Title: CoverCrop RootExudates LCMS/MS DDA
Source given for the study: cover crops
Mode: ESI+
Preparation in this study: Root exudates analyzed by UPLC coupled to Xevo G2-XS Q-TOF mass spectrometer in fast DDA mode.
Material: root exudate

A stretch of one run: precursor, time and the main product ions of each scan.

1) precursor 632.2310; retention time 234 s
Mass & I % \\
110.0715 & 25 \\
156.0774 & 100 \\
157.0840 & 3 \\
376.1625 & 5 \\
449.1848 & 2 \\
586.2480 & 3 \\
604.2602 & 2 \\
614.2396 & 13 \\
615.2410 & 4 \\
615.2697 & 3 \\

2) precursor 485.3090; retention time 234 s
Mass & I % \\
114.0917 & 100 \\
184.0796 & 12 \\
227.1770 & 75 \\
228.1603 & 64 \\
241.1581 & 14 \\
244.2034 & 18 \\
340.2611 & 74 \\
341.2436 & 31 \\
341.2663 & 12 \\
467.3237 & 21 \\

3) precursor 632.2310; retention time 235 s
Mass & I % \\
110.0722 & 30 \\
156.0770 & 100 \\
157.0804 & 5 \\
376.1616 & 7 \\
586.2408 & 5 \\
587.2418 & 3 \\
604.2546 & 3 \\
614.2389 & 17 \\
615.2247 & 3 \\
615.2460 & 3 \\

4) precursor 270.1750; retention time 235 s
Mass & I % \\
67.0532 & 10 \\
81.0710 & 12 \\
93.0712 & 10 \\
109.1024 & 100 \\
125.0948 & 14 \\
125.1043 & 15 \\
152.1077 & 33 \\
153.0921 & 21 \\
170.1184 & 49 \\
188.1275 & 10 \\

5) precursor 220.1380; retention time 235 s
Mass & I % \\
107.0755 & 9 \\
108.0832 & 15 \\
121.0390 & 12 \\
147.1030 & 9 \\
158.0966 & 17 \\
162.1292 & 37 \\
172.1141 & 25 \\
173.1203 & 9 \\
202.1601 & 100 \\
203.1607 & 11 \\

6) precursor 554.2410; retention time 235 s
Mass & I % \\
228.1023 & 42 \\
245.1283 & 70 \\
247.1079 & 53 \\
292.1305 & 100 \\
293.1121 & 77 \\
422.1788 & 38 \\
455.1917 & 66 \\
465.1796 & 83 \\
466.1664 & 74 \\
483.1899 & 74 \\

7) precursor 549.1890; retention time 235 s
Mass & I % \\
110.0726 & 71 \\
136.0786 & 5 \\
156.0779 & 100 \\
301.1345 & 4 \\
366.1623 & 5 \\
367.1521 & 5 \\
402.1499 & 6 \\
531.2121 & 13 \\
531.2365 & 4 \\
532.2609 & 8 \\

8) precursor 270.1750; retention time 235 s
Mass & I % \\
67.0565 & 22 \\
107.0842 & 10 \\
109.1014 & 100 \\
109.1079 & 28 \\
110.1041 & 9 \\
111.0899 & 8 \\
125.0957 & 12 \\
152.1061 & 27 \\
153.0946 & 29 \\
170.1179 & 39 \\

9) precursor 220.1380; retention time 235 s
Mass & I % \\
107.0737 & 15 \\
108.0858 & 14 \\
121.0388 & 15 \\
139.0489 & 22 \\
146.0981 & 25 \\
147.1043 & 24 \\
158.0996 & 32 \\
162.1288 & 100 \\
172.1143 & 22 \\
202.1606 & 64 \\

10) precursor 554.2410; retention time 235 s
Mass & I % \\
228.1042 & 39 \\
245.1282 & 37 \\
247.1086 & 30 \\
292.1311 & 100 \\
293.1158 & 69 \\
422.1709 & 31 \\
455.1916 & 48 \\
465.1788 & 74 \\
466.1619 & 36 \\
483.1896 & 42 \\

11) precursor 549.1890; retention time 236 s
Mass & I % \\
110.0711 & 42 \\
156.0770 & 100 \\
224.1502 & 10 \\
407.1581 & 8 \\
506.3304 & 8 \\
507.3315 & 10 \\
511.7393 & 10 \\
531.1678 & 9 \\
531.2056 & 14 \\
532.1983 & 10 \\

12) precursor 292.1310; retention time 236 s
Mass & I % \\
84.0809 & 100 \\
100.1121 & 11 \\
103.0576 & 19 \\
107.0516 & 7 \\
114.0924 & 43 \\
120.0842 & 8 \\
141.1152 & 7 \\
144.1028 & 29 \\
146.0967 & 15 \\
182.1546 & 7 \\

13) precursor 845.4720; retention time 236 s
Mass & I % \\
562.2682 & 6 \\
613.3253 & 11 \\
679.3511 & 5 \\
714.3906 & 7 \\
715.3917 & 7 \\
827.4536 & 9 \\
827.4790 & 17 \\
828.4408 & 6 \\
828.4776 & 7 \\
845.4722 & 100 \\

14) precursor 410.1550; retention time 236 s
Mass & I % \\
126.0538 & 73 \\
126.0609 & 41 \\
149.0241 & 35 \\
208.1336 & 57 \\
211.1148 & 12 \\
374.1613 & 67 \\
375.1693 & 10 \\
392.1711 & 100 \\
393.1710 & 24 \\
393.1875 & 13 \\

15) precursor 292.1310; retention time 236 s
Mass & I % \\
84.0808 & 100 \\
91.0570 & 10 \\
100.1108 & 10 \\
103.0566 & 29 \\
114.0910 & 28 \\
114.1007 & 12 \\
144.1010 & 32 \\
144.1103 & 21 \\
146.0966 & 22 \\
206.1226 & 12 \\

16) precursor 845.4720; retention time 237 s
Mass & I % \\
295.1148 & 38 \\
325.1303 & 40 \\
562.2910 & 35 \\
570.0245 & 38 \\
714.3842 & 51 \\
715.3810 & 31 \\
810.4373 & 35 \\
827.4628 & 54 \\
828.4492 & 100 \\
829.4583 & 35 \\

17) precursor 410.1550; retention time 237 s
Mass & I % \\
98.0590 & 9 \\
126.0560 & 100 \\
149.0268 & 25 \\
208.1325 & 18 \\
374.1520 & 12 \\
374.1671 & 25 \\
374.1833 & 10 \\
375.1648 & 16 \\
392.1713 & 77 \\
393.1721 & 28 \\

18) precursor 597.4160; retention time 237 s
Mass & I % \\
114.0941 & 76 \\
227.1760 & 84 \\
340.2544 & 42 \\
341.2462 & 45 \\
357.2913 & 67 \\
453.3485 & 67 \\
467.3140 & 40 \\
467.3352 & 64 \\
579.4241 & 37 \\
580.4078 & 100 \\

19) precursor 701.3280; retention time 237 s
Mass & I % \\
120.0812 & 31 \\
146.0610 & 15 \\
238.1447 & 40 \\
247.1100 & 13 \\
265.1189 & 100 \\
266.1229 & 15 \\
446.1955 & 10 \\
484.2436 & 10 \\
502.2562 & 77 \\
503.2613 & 20 \\

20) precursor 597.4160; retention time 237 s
Mass & I % \\
114.0893 & 29 \\
227.1844 & 29 \\
228.1595 & 36 \\
340.2595 & 56 \\
341.2479 & 27 \\
453.3456 & 49 \\
467.3240 & 83 \\
579.4231 & 66 \\
580.4116 & 100 \\
581.4132 & 29 \\

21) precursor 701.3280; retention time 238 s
Mass & I % \\
120.0794 & 24 \\
146.0604 & 23 \\
210.1496 & 10 \\
238.1453 & 43 \\
247.1123 & 10 \\
265.1197 & 100 \\
383.1971 & 9 \\
446.1878 & 9 \\
502.2546 & 77 \\
503.2606 & 25 \\

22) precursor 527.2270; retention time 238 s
Mass & I % \\
146.0597 & 19 \\
174.1291 & 18 \\
218.1420 & 24 \\
247.1169 & 13 \\
282.1160 & 23 \\
293.1138 & 32 \\
371.1634 & 30 \\
428.1797 & 15 \\
456.1776 & 100 \\
457.1822 & 25 \\

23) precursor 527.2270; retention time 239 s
Mass & I % \\
218.1429 & 23 \\
245.1299 & 17 \\
247.1102 & 27 \\
282.1144 & 21 \\
283.1312 & 25 \\
293.1161 & 43 \\
371.1634 & 30 \\
456.1776 & 100 \\
457.1800 & 17 \\
510.2277 & 17 \\

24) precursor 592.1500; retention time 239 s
Mass & I % \\
110.0717 & 46 \\
136.0771 & 4 \\
156.0772 & 100 \\
157.0806 & 6 \\
181.0595 & 6 \\
224.1063 & 5 \\
282.1632 & 4 \\
402.1553 & 5 \\
574.1969 & 11 \\
574.2269 & 5 \\

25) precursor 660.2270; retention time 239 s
Mass & I % \\
110.0714 & 18 \\
110.0761 & 8 \\
156.0772 & 100 \\
285.0870 & 3 \\
285.0987 & 3 \\
342.1203 & 6 \\
376.1617 & 21 \\
402.1463 & 4 \\
642.2369 & 19 \\
643.2354 & 5 \\

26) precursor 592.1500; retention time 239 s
Mass & I % \\
110.0723 & 20 \\
156.0764 & 100 \\
157.0852 & 5 \\
319.1523 & 4 \\
402.1447 & 8 \\
492.3518 & 6 \\
519.1666 & 5 \\
574.1883 & 6 \\
574.2130 & 7 \\
575.2032 & 5 \\

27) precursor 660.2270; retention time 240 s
Mass & I % \\
110.0713 & 23 \\
111.0760 & 2 \\
156.0766 & 100 \\
285.0923 & 3 \\
319.1435 & 3 \\
319.1562 & 2 \\
342.1149 & 6 \\
376.1623 & 18 \\
642.2328 & 23 \\
643.2512 & 4 \\

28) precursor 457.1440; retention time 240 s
Mass & I % \\
138.0855 & 4 \\
156.1483 & 4 \\
210.0554 & 4 \\
263.1252 & 8 \\
281.1371 & 100 \\
282.1415 & 8 \\
323.1486 & 8 \\
393.1908 & 5 \\
439.1622 & 55 \\
440.1583 & 12 \\

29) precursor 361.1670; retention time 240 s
Mass & I % \\
97.1032 & 62 \\
100.0363 & 22 \\
120.0662 & 21 \\
124.1089 & 43 \\
124.1147 & 81 \\
152.1070 & 30 \\
188.1099 & 27 \\
196.1338 & 19 \\
249.0909 & 27 \\
303.1450 & 100 \\

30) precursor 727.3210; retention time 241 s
Mass & I % \\
104.1170 & 59 \\
158.0936 & 52 \\
317.0694 & 51 \\
411.2287 & 99 \\
437.1555 & 53 \\
437.2054 & 61 \\
508.1403 & 54 \\
539.2563 & 57 \\
556.2861 & 71 \\
709.3230 & 100 \\

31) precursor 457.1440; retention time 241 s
Mass & I % \\
138.0900 & 8 \\
185.1002 & 4 \\
210.0561 & 4 \\
263.1276 & 11 \\
281.1364 & 100 \\
282.1428 & 7 \\
323.1516 & 8 \\
439.1588 & 60 \\
440.1577 & 7 \\
440.1772 & 6 \\

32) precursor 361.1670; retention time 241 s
Mass & I % \\
83.0855 & 23 \\
97.1018 & 50 \\
107.0865 & 51 \\
110.0600 & 19 \\
120.0680 & 24 \\
124.1138 & 100 \\
125.0980 & 71 \\
152.1097 & 53 \\
188.1071 & 17 \\
303.1432 & 31 \\

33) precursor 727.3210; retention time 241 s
Mass & I % \\
136.0810 & 10 \\
375.1547 & 9 \\
431.2159 & 9 \\
436.1651 & 11 \\
543.1693 & 9 \\
584.2990 & 11 \\
607.3076 & 9 \\
710.2275 & 12 \\
710.2559 & 9 \\
727.3287 & 100 \\

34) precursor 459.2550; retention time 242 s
Mass & I % \\
89.0594 & 100 \\
110.0715 & 9 \\
133.0860 & 85 \\
134.0967 & 8 \\
138.0939 & 6 \\
156.0780 & 10 \\
177.1119 & 12 \\
200.1848 & 6 \\
261.1740 & 6 \\
443.1432 & 6 \\

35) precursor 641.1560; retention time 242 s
Mass & I % \\
317.0659 & 51 \\
318.0695 & 5 \\
479.1172 & 100 \\
480.1219 & 21 \\

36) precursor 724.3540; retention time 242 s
Mass & I % \\
159.1051 & 4 \\
226.1681 & 3 \\
264.1750 & 2 \\
358.1842 & 4 \\
435.1720 & 3 \\
558.2551 & 5 \\
562.2379 & 4 \\
564.2308 & 4 \\
707.3379 & 2 \\
724.3638 & 100 \\

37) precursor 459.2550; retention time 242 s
Mass & I % \\
89.0605 & 89 \\
111.0816 & 5 \\
133.0866 & 100 \\
134.0824 & 5 \\
138.0904 & 5 \\
156.0776 & 11 \\
177.1151 & 9 \\
207.0678 & 6 \\
293.1351 & 5 \\
298.1786 & 5 \\

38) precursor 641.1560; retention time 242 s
Mass & I % \\
142.1082 & 2 \\
244.0957 & 2 \\
317.0663 & 56 \\
318.0681 & 5 \\
318.0840 & 3 \\
479.1190 & 100 \\
480.1213 & 14 \\
480.1379 & 6 \\
612.6891 & 2 \\
624.1461 & 2 \\

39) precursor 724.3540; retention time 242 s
Mass & I % \\
284.2146 & 51 \\
318.1267 & 70 \\
379.9511 & 55 \\
396.2216 & 53 \\
435.1490 & 47 \\
435.1703 & 100 \\
477.1906 & 64 \\
539.1892 & 48 \\
562.2195 & 91 \\
564.1999 & 79 \\

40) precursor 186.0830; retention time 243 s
Mass & I % \\
55.0543 & 20 \\
83.0800 & 15 \\
83.0875 & 100 \\
86.0233 & 18 \\
105.0713 & 16 \\
115.0533 & 21 \\
115.0612 & 21 \\
130.0818 & 38 \\
144.0590 & 17 \\
171.1036 & 65 \\

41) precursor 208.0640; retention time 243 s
Mass & I % \\
84.9594 & 100 \\
84.9676 & 31 \\
92.0611 & 10 \\
119.0856 & 12 \\
121.0641 & 14 \\
144.0921 & 13 \\
160.0727 & 9 \\
162.0883 & 8 \\
165.0756 & 16 \\
178.0903 & 9 \\

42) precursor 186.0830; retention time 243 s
Mass & I % \\
55.0526 & 31 \\
83.0850 & 100 \\
83.0919 & 30 \\
86.0246 & 15 \\
115.0593 & 15 \\
128.0622 & 17 \\
129.0717 & 16 \\
131.0520 & 25 \\
159.0495 & 20 \\
171.1078 & 70 \\

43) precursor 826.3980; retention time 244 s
Mass & I % \\
739.3369 & 4 \\
739.3571 & 5 \\
739.8546 & 8 \\
740.3475 & 2 \\
774.8864 & 4 \\
775.3881 & 5 \\
788.8834 & 12 \\
789.3829 & 11 \\
789.8860 & 4 \\
826.4020 & 100 \\

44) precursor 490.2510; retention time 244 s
Mass & I % \\
87.0449 & 5 \\
89.0591 & 10 \\
103.0399 & 46 \\
131.0702 & 5 \\
133.0879 & 23 \\
177.1161 & 4 \\
202.1299 & 4 \\
288.0934 & 6 \\
347.1215 & 11 \\
429.1635 & 100 \\

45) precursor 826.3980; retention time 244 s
Mass & I % \\
739.3472 & 5 \\
739.8511 & 7 \\
766.3770 & 3 \\
774.8882 & 6 \\
775.3918 & 5 \\
788.8811 & 11 \\
789.3901 & 6 \\
789.8885 & 7 \\
817.9094 & 3 \\
826.4014 & 100 \\

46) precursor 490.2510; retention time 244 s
Mass & I % \\
103.0364 & 21 \\
103.0427 & 18 \\
133.0830 & 19 \\
133.0909 & 30 \\
201.1232 & 14 \\
229.1250 & 10 \\
347.1315 & 10 \\
385.1008 & 14 \\
429.1661 & 100 \\
490.2519 & 13 \\

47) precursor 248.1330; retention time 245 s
Mass & I % \\
146.0964 & 11 \\
160.1126 & 74 \\
161.1234 & 6 \\
162.1284 & 33 \\
174.1289 & 100 \\
188.1458 & 28 \\
202.1584 & 9 \\
203.1659 & 11 \\
204.0989 & 6 \\
204.1095 & 6 \\

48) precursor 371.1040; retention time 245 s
Mass & I % \\
100.1178 & 43 \\
114.0934 & 100 \\
116.1081 & 44 \\
146.0606 & 43 \\
147.1141 & 49 \\
199.0813 & 58 \\
271.0495 & 83 \\
309.1419 & 50 \\
327.1341 & 59 \\
327.1470 & 73 \\

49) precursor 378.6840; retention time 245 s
Mass & I % \\
84.0841 & 23 \\
107.0854 & 37 \\
118.0638 & 31 \\
118.0714 & 28 \\
135.0721 & 23 \\
136.0769 & 20 \\
138.0909 & 26 \\
146.0598 & 100 \\
165.0636 & 44 \\
238.1821 & 36 \\

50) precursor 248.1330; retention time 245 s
Mass & I % \\
146.0959 & 15 \\
160.1124 & 89 \\
161.1202 & 16 \\
162.1286 & 38 \\
174.1286 & 100 \\
175.1319 & 9 \\
188.1430 & 37 \\
202.1590 & 15 \\
203.1698 & 11 \\
204.1020 & 13 \\

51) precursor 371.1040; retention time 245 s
Mass & I % \\
98.0618 & 16 \\
110.0672 & 23 \\
114.0954 & 100 \\
136.0796 & 19 \\
137.0955 & 20 \\
156.0789 & 25 \\
305.1199 & 15 \\
315.1339 & 22 \\
327.1364 & 36 \\
327.1482 & 18 \\

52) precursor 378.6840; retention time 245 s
Mass & I % \\
112.1166 & 20 \\
118.0685 & 54 \\
135.0721 & 34 \\
136.0735 & 39 \\
146.0601 & 100 \\
147.0443 & 32 \\
149.0944 & 26 \\
165.0539 & 30 \\
236.1024 & 23 \\
238.1802 & 28 \\

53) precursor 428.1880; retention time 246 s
Mass & I % \\
119.0747 & 22 \\
120.0724 & 36 \\
129.1014 & 41 \\
136.0737 & 28 \\
138.0903 & 30 \\
138.0996 & 25 \\
146.0607 & 100 \\
153.1049 & 41 \\
290.1499 & 25 \\
331.1672 & 37 \\

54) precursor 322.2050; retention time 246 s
Mass & I % \\
91.0543 & 100 \\
110.0733 & 15 \\
156.0801 & 8 \\
170.1882 & 9 \\
176.1439 & 9 \\
230.1784 & 59 \\
262.2208 & 9 \\
292.1494 & 12 \\
304.1921 & 17 \\
305.1994 & 10 \\

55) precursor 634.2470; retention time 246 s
Mass & I % \\
110.0721 & 21 \\
156.0767 & 100 \\
203.0838 & 7 \\
259.1133 & 11 \\
316.1307 & 5 \\
376.1583 & 26 \\
376.1742 & 18 \\
377.1648 & 6 \\
616.2485 & 10 \\
617.2606 & 4 \\

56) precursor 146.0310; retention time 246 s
Mass & I % \\
65.0400 & 2 \\
90.0491 & 5 \\
91.0537 & 100 \\
92.0567 & 6 \\
117.0575 & 52 \\
117.0651 & 9 \\
118.0654 & 30 \\
119.0639 & 4 \\
128.0527 & 6 \\
129.0530 & 4 \\

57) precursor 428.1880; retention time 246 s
Mass & I % \\
120.0676 & 52 \\
129.1056 & 45 \\
136.0796 & 42 \\
138.0883 & 30 \\
146.0604 & 96 \\
153.1019 & 100 \\
155.0824 & 33 \\
290.1490 & 40 \\
411.2107 & 31 \\
411.2376 & 41 \\

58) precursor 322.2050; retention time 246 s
Mass & I % \\
91.0560 & 100 \\
136.0753 & 18 \\
156.0786 & 12 \\
158.1045 & 11 \\
170.1577 & 16 \\
230.1758 & 57 \\
262.2181 & 18 \\
288.1614 & 18 \\
304.1892 & 39 \\
322.2033 & 15 \\

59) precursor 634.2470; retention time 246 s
Mass & I % \\
110.0671 & 6 \\
110.0747 & 22 \\
156.0770 & 100 \\
157.0818 & 6 \\
259.1072 & 7 \\
316.1247 & 5 \\
319.1436 & 7 \\
376.1622 & 35 \\
377.1642 & 6 \\
616.2519 & 12 \\

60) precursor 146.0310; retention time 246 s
Mass & I % \\
89.0445 & 4 \\
90.0472 & 4 \\
91.0549 & 100 \\
92.0608 & 2 \\
116.0559 & 3 \\
117.0552 & 21 \\
117.0628 & 17 \\
118.0654 & 38 \\
130.0627 & 2 \\
131.0736 & 3 \\

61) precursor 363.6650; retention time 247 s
Mass & I % \\
105.0699 & 37 \\
135.0677 & 22 \\
136.0765 & 29 \\
146.0629 & 40 \\
159.1002 & 21 \\
165.0596 & 36 \\
175.1183 & 45 \\
180.1412 & 42 \\
201.0985 & 100 \\
203.0829 & 25 \\

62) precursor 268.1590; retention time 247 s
Mass & I % \\
81.0711 & 49 \\
91.0597 & 40 \\
98.0622 & 42 \\
121.1063 & 55 \\
122.0995 & 50 \\
123.0807 & 47 \\
150.1326 & 49 \\
161.0657 & 46 \\
206.1158 & 57 \\
206.1253 & 100 \\

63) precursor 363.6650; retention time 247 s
Mass & I % \\
91.0549 & 39 \\
105.0684 & 48 \\
133.1021 & 41 \\
136.0766 & 54 \\
146.0620 & 35 \\
158.0935 & 43 \\
159.1052 & 32 \\
175.1205 & 58 \\
180.1385 & 47 \\
201.0969 & 100 \\

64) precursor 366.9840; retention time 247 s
Mass & I % \\
110.0789 & 3 \\
138.0981 & 3 \\
153.0169 & 4 \\
155.0873 & 3 \\
257.0513 & 4 \\
273.0430 & 14 \\
285.0409 & 100 \\
286.0427 & 13 \\
301.0467 & 4 \\
349.2099 & 3 \\

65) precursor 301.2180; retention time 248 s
Mass & I % \\
83.0873 & 7 \\
93.0704 & 3 \\
100.1129 & 100 \\
101.1136 & 4 \\
117.1414 & 4 \\
138.1284 & 16 \\
139.1111 & 4 \\
166.1230 & 17 \\
265.2345 & 11 \\
266.2150 & 3 \\

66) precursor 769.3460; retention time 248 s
Mass & I % \\
274.1243 & 19 \\
359.1726 & 34 \\
376.1508 & 7 \\
411.1898 & 8 \\
556.2419 & 100 \\
557.2338 & 11 \\
557.2517 & 31 \\
665.2953 & 7 \\
752.3227 & 33 \\
753.3411 & 25 \\

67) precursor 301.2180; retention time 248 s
Mass & I % \\
83.0872 & 6 \\
100.1128 & 100 \\
101.1158 & 7 \\
117.1415 & 4 \\
121.0987 & 2 \\
121.1066 & 3 \\
138.1279 & 11 \\
139.1134 & 3 \\
166.1234 & 15 \\
265.2302 & 13 \\

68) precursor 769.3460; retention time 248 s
Mass & I % \\
359.1667 & 16 \\
359.1801 & 22 \\
411.1991 & 20 \\
539.2219 & 17 \\
556.2422 & 70 \\
557.2516 & 28 \\
751.3392 & 20 \\
752.3327 & 22 \\
753.3330 & 15 \\
769.3393 & 100 \\

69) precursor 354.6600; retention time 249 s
Mass & I % \\
105.0731 & 26 \\
114.0955 & 44 \\
133.1095 & 24 \\
146.0607 & 34 \\
158.0933 & 23 \\
165.0533 & 24 \\
165.0631 & 28 \\
175.1194 & 34 \\
201.1002 & 100 \\
203.0829 & 28 \\

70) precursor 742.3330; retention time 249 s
Mass & I % \\
186.1228 & 16 \\
247.1075 & 41 \\
247.1173 & 15 \\
359.1727 & 74 \\
360.1771 & 14 \\
410.1714 & 23 \\
511.2217 & 17 \\
529.2313 & 48 \\
530.2397 & 9 \\
742.3419 & 100 \\

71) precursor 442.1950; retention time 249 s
Mass & I % \\
104.1070 & 30 \\
121.8539 & 5 \\
147.0901 & 4 \\
184.0746 & 100 \\
185.0728 & 3 \\
205.0886 & 5 \\
228.1569 & 4 \\
259.1586 & 5 \\
370.2801 & 4 \\
425.2710 & 3 \\

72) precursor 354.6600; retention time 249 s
Mass & I % \\
105.0695 & 28 \\
120.0801 & 24 \\
133.0997 & 24 \\
135.0662 & 22 \\
136.0786 & 28 \\
146.0587 & 24 \\
159.1043 & 22 \\
175.1165 & 32 \\
201.1014 & 100 \\
203.0842 & 45 \\

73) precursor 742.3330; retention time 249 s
Mass & I % \\
186.1263 & 28 \\
214.1172 & 13 \\
247.1087 & 32 \\
359.1727 & 73 \\
410.1703 & 14 \\
511.2274 & 18 \\
529.2347 & 58 \\
530.2347 & 16 \\
724.3307 & 10 \\
742.3397 & 100 \\

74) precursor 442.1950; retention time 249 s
Mass & I % \\
104.1051 & 29 \\
104.1116 & 15 \\
114.0954 & 15 \\
116.0715 & 13 \\
184.0692 & 58 \\
184.0791 & 100 \\
211.1132 & 18 \\
229.1288 & 13 \\
243.1755 & 13 \\
280.1866 & 15 \\

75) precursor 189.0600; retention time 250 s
Mass & I % \\
91.0526 & 30 \\
105.0703 & 45 \\
107.0501 & 61 \\
115.0550 & 51 \\
128.0625 & 100 \\
131.0492 & 74 \\
133.0636 & 45 \\
146.0699 & 30 \\
160.0521 & 85 \\
174.0685 & 30 \\

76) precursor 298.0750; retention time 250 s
Mass & I % \\
81.0775 & 23 \\
107.0552 & 20 \\
111.0587 & 27 \\
114.0907 & 23 \\
114.0966 & 35 \\
122.0604 & 100 \\
141.1148 & 22 \\
145.0694 & 29 \\
148.1267 & 35 \\
165.0674 & 25 \\

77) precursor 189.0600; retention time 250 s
Mass & I % \\
91.0547 & 39 \\
107.0536 & 40 \\
115.0514 & 38 \\
127.0544 & 53 \\
128.0622 & 84 \\
131.0496 & 50 \\
132.0581 & 39 \\
133.0645 & 30 \\
153.0690 & 40 \\
160.0542 & 100 \\

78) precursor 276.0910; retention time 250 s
Mass & I % \\
95.0543 & 4 \\
107.0577 & 5 \\
121.0289 & 100 \\
122.0321 & 5 \\
135.0805 & 10 \\
171.0797 & 9 \\
185.0967 & 7 \\
189.0896 & 5 \\
195.0876 & 4 \\
213.0911 & 17 \\

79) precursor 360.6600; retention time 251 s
Mass & I % \\
93.0700 & 41 \\
107.0872 & 27 \\
136.0800 & 21 \\
146.0624 & 45 \\
149.0975 & 100 \\
159.0980 & 31 \\
175.1191 & 35 \\
192.1375 & 22 \\
201.1001 & 87 \\
305.1605 & 23 \\

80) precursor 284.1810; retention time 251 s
Mass & I % \\
94.0752 & 26 \\
107.0835 & 20 \\
112.1123 & 20 \\
125.0959 & 100 \\
125.1046 & 41 \\
135.0785 & 27 \\
143.1033 & 39 \\
143.1127 & 31 \\
239.0577 & 22 \\
266.2132 & 32 \\

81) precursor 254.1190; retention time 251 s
Mass & I % \\
109.0646 & 100 \\
110.0655 & 9 \\
110.0735 & 6 \\
110.0812 & 4 \\
122.0721 & 41 \\
134.0715 & 6 \\
135.0748 & 5 \\
136.0881 & 15 \\
148.0885 & 8 \\
236.1481 & 5 \\

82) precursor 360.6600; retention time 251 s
Mass & I % \\
91.0545 & 38 \\
93.0716 & 47 \\
105.0688 & 41 \\
118.0660 & 50 \\
136.0749 & 36 \\
146.0617 & 45 \\
149.0970 & 100 \\
159.1014 & 33 \\
192.1454 & 33 \\
201.1039 & 59 \\

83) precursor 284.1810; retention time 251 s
Mass & I % \\
96.0807 & 22 \\
107.0882 & 28 \\
109.0637 & 15 \\
112.1131 & 41 \\
125.0908 & 29 \\
125.0984 & 100 \\
143.1067 & 63 \\
143.1149 & 21 \\
166.1232 & 30 \\
266.2130 & 14 \\

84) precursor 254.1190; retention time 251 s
Mass & I % \\
109.0642 & 100 \\
110.0706 & 10 \\
122.0725 & 39 \\
122.0835 & 5 \\
123.0767 & 5 \\
134.0684 & 4 \\
134.0755 & 7 \\
135.0788 & 4 \\
136.0877 & 21 \\
148.0894 & 10 \\

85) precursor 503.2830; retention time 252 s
Mass & I % \\
89.0589 & 68 \\
89.0657 & 37 \\
99.0426 & 6 \\
133.0870 & 100 \\
134.0907 & 5 \\
177.1037 & 5 \\
177.1143 & 6 \\
291.2025 & 4 \\
443.2527 & 6 \\
457.5111 & 7 \\

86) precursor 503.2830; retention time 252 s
Mass & I % \\
87.0455 & 6 \\
89.0604 & 98 \\
133.0878 & 100 \\
155.1120 & 5 \\
177.1106 & 11 \\
211.0976 & 6 \\
292.1904 & 5 \\
413.2005 & 5 \\
468.2575 & 5 \\
503.2805 & 8 \\

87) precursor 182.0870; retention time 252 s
Mass & I % \\
55.0541 & 27 \\
72.0453 & 69 \\
81.0382 & 17 \\
83.0863 & 82 \\
97.9688 & 33 \\
100.0406 & 100 \\
122.1067 & 18 \\
147.0037 & 17 \\
147.0146 & 26 \\
165.0772 & 15 \\

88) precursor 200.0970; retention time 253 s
Mass & I % \\
55.0548 & 16 \\
72.0480 & 70 \\
82.0266 & 15 \\
82.0331 & 17 \\
83.0848 & 14 \\
83.0930 & 25 \\
100.0381 & 100 \\
100.0446 & 96 \\
127.0542 & 23 \\
160.0469 & 17 \\

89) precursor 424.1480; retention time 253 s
Mass & I % \\
163.1124 & 39 \\
165.0944 & 9 \\
181.1231 & 14 \\
209.1166 & 100 \\
209.1244 & 46 \\
252.1651 & 9 \\
253.1898 & 6 \\
283.1455 & 10 \\
283.1589 & 48 \\
363.1287 & 7 \\

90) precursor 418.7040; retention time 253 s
Mass & I % \\
107.0539 & 20 \\
129.1004 & 38 \\
146.0609 & 100 \\
155.0841 & 22 \\
165.0858 & 27 \\
165.0978 & 38 \\
182.1171 & 20 \\
236.1628 & 25 \\
253.1911 & 43 \\
290.1495 & 35 \\

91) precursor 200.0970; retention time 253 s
Mass & I % \\
72.0452 & 28 \\
82.0320 & 17 \\
83.0843 & 46 \\
96.9669 & 15 \\
100.0395 & 100 \\
101.0472 & 20 \\
115.0589 & 15 \\
127.0610 & 20 \\
157.0910 & 20 \\
186.1176 & 21 \\

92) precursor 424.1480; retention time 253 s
Mass & I % \\
84.0827 & 15 \\
135.1189 & 9 \\
145.0992 & 8 \\
146.0626 & 18 \\
163.1135 & 22 \\
209.1184 & 100 \\
210.1257 & 13 \\
283.1588 & 45 \\
291.1287 & 8 \\
303.1723 & 13 \\

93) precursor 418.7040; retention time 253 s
Mass & I % \\
120.0819 & 31 \\
146.0628 & 100 \\
155.0833 & 38 \\
165.0852 & 32 \\
174.1493 & 33 \\
182.1648 & 29 \\
253.1867 & 27 \\
253.1984 & 61 \\
269.1433 & 28 \\
402.2275 & 37 \\

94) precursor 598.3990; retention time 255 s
Mass & I % \\
114.0917 & 48 \\
227.1756 & 58 \\
228.1624 & 61 \\
340.2625 & 32 \\
341.2397 & 33 \\
357.2841 & 28 \\
453.3431 & 53 \\
468.3052 & 28 \\
580.4084 & 100 \\
581.4113 & 25 \\

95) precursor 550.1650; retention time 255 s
Mass & I % \\
119.0463 & 12 \\
130.0518 & 22 \\
135.0813 & 100 \\
135.0901 & 18 \\
136.0867 & 13 \\
242.0997 & 9 \\
275.0778 & 65 \\
310.0688 & 11 \\
318.1213 & 27 \\
421.1436 & 24 \\

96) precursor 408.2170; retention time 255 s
Mass & I % \\
110.0842 & 32 \\
112.0466 & 28 \\
318.2194 & 100 \\
319.2036 & 83 \\
319.2132 & 28 \\
336.2319 & 74 \\
337.2047 & 35 \\
337.2224 & 31 \\
362.2126 & 28 \\
375.1293 & 40 \\

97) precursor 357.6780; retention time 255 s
Mass & I % \\
72.0831 & 35 \\
114.0939 & 35 \\
118.0645 & 44 \\
119.0494 & 18 \\
146.0630 & 100 \\
166.1209 & 32 \\
173.1011 & 20 \\
184.1330 & 39 \\
184.1450 & 19 \\
196.1721 & 26 \\

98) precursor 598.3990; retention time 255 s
Mass & I % \\
114.0933 & 41 \\
227.1773 & 63 \\
228.1602 & 82 \\
341.2452 & 47 \\
354.2436 & 41 \\
454.3342 & 45 \\
467.3260 & 52 \\
468.3190 & 41 \\
580.4066 & 100 \\
581.4063 & 73 \\

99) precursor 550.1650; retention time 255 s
Mass & I % \\
130.0496 & 24 \\
135.0805 & 100 \\
242.0932 & 17 \\
245.2036 & 18 \\
275.0750 & 51 \\
275.0844 & 18 \\
276.0740 & 17 \\
276.0842 & 30 \\
318.1163 & 31 \\
421.1362 & 27 \\

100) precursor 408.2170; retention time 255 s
Mass & I % \\
162.0934 & 100 \\
171.1267 & 61 \\
225.1451 & 59 \\
249.1419 & 60 \\
318.2115 & 59 \\
319.2049 & 99 \\
336.2168 & 59 \\
336.2329 & 70 \\
337.2128 & 68 \\
390.2531 & 73 \\
